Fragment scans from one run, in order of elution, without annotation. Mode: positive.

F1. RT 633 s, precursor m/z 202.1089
# Product m/z	I(rel)
79.030	5
93.045	4
120.056	15
121.064	5
134.071	4
161.082	100
162.087	5
179.093	8
202.109	13

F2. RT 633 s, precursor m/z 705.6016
# Product m/z	I(rel)
53.025	2
95.086	3
107.086	2
389.458	2
439.201	3
495.263	5
567.152	3
705.602	100

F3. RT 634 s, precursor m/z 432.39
# Product m/z	I(rel)
63.891	7
151.075	5
164.083	29
165.091	100
166.094	54
167.070	12
167.096	7
205.123	6
206.126	7

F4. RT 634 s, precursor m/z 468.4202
# Product m/z	I(rel)
60.045	17
63.923	58
67.055	19
69.071	65
81.070	100
84.081	45
93.070	20
95.086	64
107.086	34
109.102	27
121.101	23
135.117	18
203.071	25
468.423	28

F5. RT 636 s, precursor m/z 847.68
# Product m/z	I(rel)
164.083	47
165.091	100
166.095	14
175.075	8
176.084	19
177.091	16
189.091	15
203.107	75
204.113	31
205.122	23
217.122	38
218.127	8
428.365	31
429.368	16

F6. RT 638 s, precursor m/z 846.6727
# Product m/z	I(rel)
81.070	7
164.083	43
165.091	100
166.094	7
175.075	9
176.083	19
177.091	15
189.091	21
191.106	6
203.107	87
204.113	25
205.122	24
217.122	38
428.365	42

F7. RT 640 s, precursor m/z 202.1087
# Product m/z	I(rel)
93.045	5
120.056	16
134.072	5
161.082	100
162.087	6
179.093	6
202.109	14

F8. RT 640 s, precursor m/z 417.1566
# Product m/z	I(rel)
64.064	7
64.067	24
98.097	22
132.091	2
150.068	5
151.075	29
152.079	2
182.154	12
191.106	3
236.011	2
359.828	2
385.235	3
388.146	2
417.157	100

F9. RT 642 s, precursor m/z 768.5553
# Product m/z	I(rel)
176.071	13
188.071	8
202.086	8
266.117	21
308.164	100
309.168	10
326.175	81
327.178	9
344.186	76
345.189	7
768.558	29

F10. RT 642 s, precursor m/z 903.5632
# Product m/z	I(rel)
459.218	28
460.225	100
461.232	35
473.235	26
492.253	71
505.222	32
519.239	59
520.247	33
531.237	28
533.254	24
547.274	20
635.285	22
825.532	93
826.538	42

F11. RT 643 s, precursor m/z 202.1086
# Product m/z	I(rel)
93.045	5
120.056	15
161.082	100
162.087	6
179.093	7
202.109	11

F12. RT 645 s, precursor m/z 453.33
# Product m/z	I(rel)
187.037	59
208.882	23
226.894	27
285.814	25
291.804	13
308.808	67
309.818	17
318.792	100
325.810	25
326.817	19
336.802	98
363.789	19
381.801	15
453.329	13

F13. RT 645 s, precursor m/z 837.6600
# Product m/z	I(rel)
63.050	3
106.092	3
120.031	3
390.699	3
441.283	40
500.317	4
837.672	100

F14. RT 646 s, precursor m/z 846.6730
# Product m/z	I(rel)
81.070	11
164.083	49
165.091	100
175.075	8
176.082	20
177.091	14
189.091	24
190.098	8
203.107	100
204.113	27
205.122	28
217.122	40
428.364	42
429.368	9

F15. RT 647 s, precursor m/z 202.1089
# Product m/z	I(rel)
79.029	5
93.045	6
120.056	14
161.082	100
162.087	6
179.093	8
202.109	11

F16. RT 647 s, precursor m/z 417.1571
# Product m/z	I(rel)
64.065	21
98.097	21
150.067	7
151.075	20
152.082	3
182.154	10
191.107	3
236.010	4
385.236	3
417.157	100

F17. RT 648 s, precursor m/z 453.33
# Product m/z	I(rel)
187.037	54
208.882	22
226.893	31
285.815	20
291.805	19
308.808	69
309.814	11
318.792	100
325.811	31
326.818	24
336.802	97
363.788	20
381.798	20
453.330	13

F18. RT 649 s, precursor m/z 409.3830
# Product m/z	I(rel)
69.070	12
81.070	58
95.086	100
107.086	26
109.101	74
121.101	36
123.117	42
135.117	25
137.132	25
147.116	24
149.132	41
163.148	22
191.180	11
231.210	11

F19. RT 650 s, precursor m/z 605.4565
# Product m/z	I(rel)
63.980	48
209.078	100

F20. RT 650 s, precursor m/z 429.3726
# Product m/z	I(rel)
57.071	16
69.070	8
71.086	11
81.070	7
85.102	6
109.101	6
149.096	7
163.112	10
164.083	11
165.091	100
177.091	9
191.106	9
205.122	14
311.294	21

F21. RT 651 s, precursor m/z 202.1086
# Product m/z	I(rel)
79.029	5
93.045	5
120.056	17
161.082	100
162.087	6
179.093	6
202.108	16

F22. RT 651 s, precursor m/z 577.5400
# Product m/z	I(rel)
62.061	71
294.279	100
295.283	27
308.295	31
309.298	13

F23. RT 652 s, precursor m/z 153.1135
# Product m/z	I(rel)
59.061	12
68.050	11
70.066	13
71.061	9
85.076	10
95.061	32
97.076	11
109.076	9
110.072	17
111.079	9
111.092	33
112.087	75
136.087	60
153.113	100

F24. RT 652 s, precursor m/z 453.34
# Product m/z	I(rel)
187.037	42
208.883	17
226.894	24
280.868	11
285.815	18
291.804	14
308.808	64
309.815	11
318.792	100
325.812	27
326.819	18
336.803	94
363.790	12
381.802	15

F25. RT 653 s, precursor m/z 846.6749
# Product m/z	I(rel)
81.070	10
164.083	44
165.091	100
175.075	6
176.083	23
177.090	14
189.091	14
190.098	6
203.107	83
204.114	26
205.122	25
217.122	34
428.365	41
429.367	9

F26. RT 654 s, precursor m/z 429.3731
# Product m/z	I(rel)
57.071	15
69.070	6
71.086	12
85.102	7
95.086	9
109.101	6
149.096	7
163.112	13
164.083	11
165.091	100
177.091	7
191.106	10
205.122	14
311.294	20

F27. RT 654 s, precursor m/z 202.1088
# Product m/z	I(rel)
79.030	5
93.045	5
120.056	15
161.082	100
162.086	6
179.093	5
202.109	11

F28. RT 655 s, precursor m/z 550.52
# Product m/z	I(rel)
62.061	40
64.073	9
69.070	4
83.086	4
95.086	5
280.263	12
282.278	6
294.279	100
295.286	10
308.294	6
502.498	5
520.508	7
550.517	6

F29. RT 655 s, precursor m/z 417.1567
# Product m/z	I(rel)
98.097	18
150.068	5
151.075	18
182.154	11
191.107	5
198.920	2
250.090	2
268.255	2
282.962	2
306.375	2
385.234	11
417.156	100

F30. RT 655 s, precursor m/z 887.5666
# Product m/z	I(rel)
459.216	41
460.222	21
473.233	36
487.247	20
515.245	35
533.255	79
534.254	21
575.263	32
592.265	20
593.275	81
809.527	19
827.544	100
828.549	38
887.562	81

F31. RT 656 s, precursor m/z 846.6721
# Product m/z	I(rel)
81.070	6
164.083	44
165.091	100
175.076	7
176.083	20
177.091	13
189.091	18
191.106	8
203.107	83
204.114	24
205.122	26
217.122	36
428.365	40
429.368	7

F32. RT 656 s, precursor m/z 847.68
# Product m/z	I(rel)
164.083	51
165.091	100
166.094	11
176.083	22
177.091	17
189.091	18
190.098	7
203.106	70
204.113	29
205.122	30
217.122	36
218.127	8
428.365	32
429.367	19

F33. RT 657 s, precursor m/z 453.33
# Product m/z	I(rel)
187.036	51
208.883	23
226.893	25
285.815	23
291.805	18
308.808	66
309.815	13
318.792	100
325.811	28
326.818	25
336.803	99
363.789	11
381.800	13
453.332	12

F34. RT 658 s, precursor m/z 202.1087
# Product m/z	I(rel)
79.030	6
93.045	6
120.056	15
134.071	4
161.082	100
162.088	5
179.092	7
202.108	13

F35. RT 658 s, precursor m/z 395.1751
# Product m/z	I(rel)
64.012	9
98.097	100
99.100	5
182.154	16
311.117	53
312.120	5

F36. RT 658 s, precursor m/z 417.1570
# Product m/z	I(rel)
51.896	2
76.090	2
98.097	20
140.818	3
150.067	5
151.076	12
153.858	3
182.154	12
204.059	3
236.009	3
244.264	2
417.157	100

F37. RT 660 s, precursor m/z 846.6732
# Product m/z	I(rel)
164.083	46
165.091	100
175.075	9
176.083	20
177.091	13
189.091	20
190.099	6
191.106	6
203.107	82
204.114	22
205.122	27
217.122	37
428.365	46
429.368	9

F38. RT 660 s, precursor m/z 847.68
# Product m/z	I(rel)
164.083	48
165.091	100
166.094	13
176.083	21
177.091	12
189.091	20
190.098	8
203.107	65
204.113	28
205.122	24
217.122	37
218.127	7
428.365	35
429.368	18

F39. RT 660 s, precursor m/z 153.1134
# Product m/z	I(rel)
59.061	11
68.050	9
70.066	12
71.061	9
85.076	9
95.061	26
97.076	7
109.076	12
110.072	13
111.080	13
111.092	29
112.087	67
136.087	50
153.113	100

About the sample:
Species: Euphorbiaceae
Acquired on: Q-Exactive Plus
Preparation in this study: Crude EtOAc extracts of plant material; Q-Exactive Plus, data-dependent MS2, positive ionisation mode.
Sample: setting: New Caledonia; material: plant crude extract; extract: ethyl acetate; method: Q-Exactive Plus, ddMS2, positive mode
Data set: New Caledonian Euphorbiaceae part1
MassIVE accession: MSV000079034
